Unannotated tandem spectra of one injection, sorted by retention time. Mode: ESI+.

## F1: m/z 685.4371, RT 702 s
  685.357(31)
  685.437(1000)
  685.545(40)

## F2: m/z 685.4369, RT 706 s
  685.436(1000)

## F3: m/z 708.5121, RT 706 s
  439.201(132)
  440.203(34)
  495.265(581)
  496.270(149)
  497.274(41)
  551.330(968)
  552.332(383)
  553.336(76)
  607.392(1000)
  608.394(408)
  609.395(65)
  663.453(913)
  664.457(426)
  665.462(119)
  708.518(27)

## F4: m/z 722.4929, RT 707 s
  495.267(94)
  496.269(29)
  551.329(111)
  552.332(45)
  607.391(109)
  608.395(55)
  663.455(76)
  664.458(46)
  685.436(1000)
  686.440(246)

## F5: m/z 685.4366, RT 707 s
  685.437(1000)

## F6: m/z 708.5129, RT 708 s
  439.203(164)
  495.265(732)
  496.268(250)
  497.278(62)
  551.328(1000)
  552.328(284)
  553.333(87)
  607.392(913)
  608.394(425)
  609.400(87)
  663.453(757)
  664.458(341)
  665.456(59)
  708.505(40)

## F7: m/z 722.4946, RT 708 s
  495.267(73)
  496.270(26)
  551.329(89)
  552.331(38)
  607.390(102)
  608.392(36)
  663.455(78)
  664.458(34)
  685.437(1000)
  686.439(271)

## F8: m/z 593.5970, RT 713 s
  309.326(146)
  310.310(1000)
  311.313(194)
  327.334(263)
  328.341(60)
  591.372(27)
  593.599(67)

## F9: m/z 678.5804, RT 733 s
  115.963(42)
  678.581(1000)

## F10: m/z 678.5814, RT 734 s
  607.374(32)
  678.579(1000)

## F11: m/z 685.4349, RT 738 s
  123.045(45)
  685.437(1000)

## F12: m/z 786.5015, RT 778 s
  95.083(65)
  120.966(227)
  124.086(52)
  145.994(49)
  164.006(533)
  415.225(66)
  433.228(55)
  487.217(71)
  623.502(284)
  624.505(153)
  645.486(1000)
  646.491(433)
  647.489(105)
  649.517(73)
  743.464(403)
  744.465(248)
  745.466(83)
  786.505(656)

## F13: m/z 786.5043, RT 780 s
  109.100(43)
  120.964(253)
  145.999(67)
  164.005(520)
  415.222(59)
  487.223(97)
  623.504(323)
  624.510(133)
  625.513(52)
  645.485(1000)
  646.486(411)
  647.490(106)
  649.527(96)
  663.501(43)
  743.465(578)
  744.465(185)
  745.478(87)
  786.506(667)

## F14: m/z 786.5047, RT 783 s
  120.965(272)
  145.994(48)
  164.006(600)
  239.236(44)
  415.219(56)
  433.228(49)
  487.223(83)
  623.505(337)
  624.508(238)
  625.516(48)
  645.487(1000)
  646.489(463)
  647.494(106)
  649.513(106)
  743.462(612)
  744.473(272)
  745.472(55)
  786.506(848)

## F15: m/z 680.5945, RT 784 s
  677.477(18)
  680.596(1000)

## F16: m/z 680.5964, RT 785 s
  680.596(1000)

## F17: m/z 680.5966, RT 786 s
  184.074(10)
  680.596(1000)

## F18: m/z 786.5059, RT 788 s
  120.965(215)
  164.007(565)
  184.071(72)
  415.222(60)
  487.221(58)
  623.504(346)
  624.507(175)
  625.512(41)
  645.486(1000)
  646.489(462)
  647.498(138)
  649.520(708)
  650.522(169)
  663.495(53)
  743.464(554)
  744.466(263)
  745.470(67)
  786.506(777)

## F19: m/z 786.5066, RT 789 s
  120.965(256)
  145.996(44)
  164.007(568)
  184.072(40)
  415.221(66)
  433.231(37)
  487.222(67)
  623.504(321)
  624.506(140)
  645.486(1000)
  646.489(432)
  647.495(132)
  649.520(453)
  650.523(124)
  743.463(528)
  744.466(247)
  745.469(43)
  786.506(649)

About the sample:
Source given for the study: food metagenome
MS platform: maXis
Preparation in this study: Standard ethanol extraction of food; C18 reversed-phase UHPLC; Bruker maXis Impact qTOF, positive polarity LC-MS/MS.
This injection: extract: ethanol; material: salmon w/o spice; method: C18 UHPLC, positive mode, maXis Impact
Dataset: GFOP - Food - plate25 complex mixed
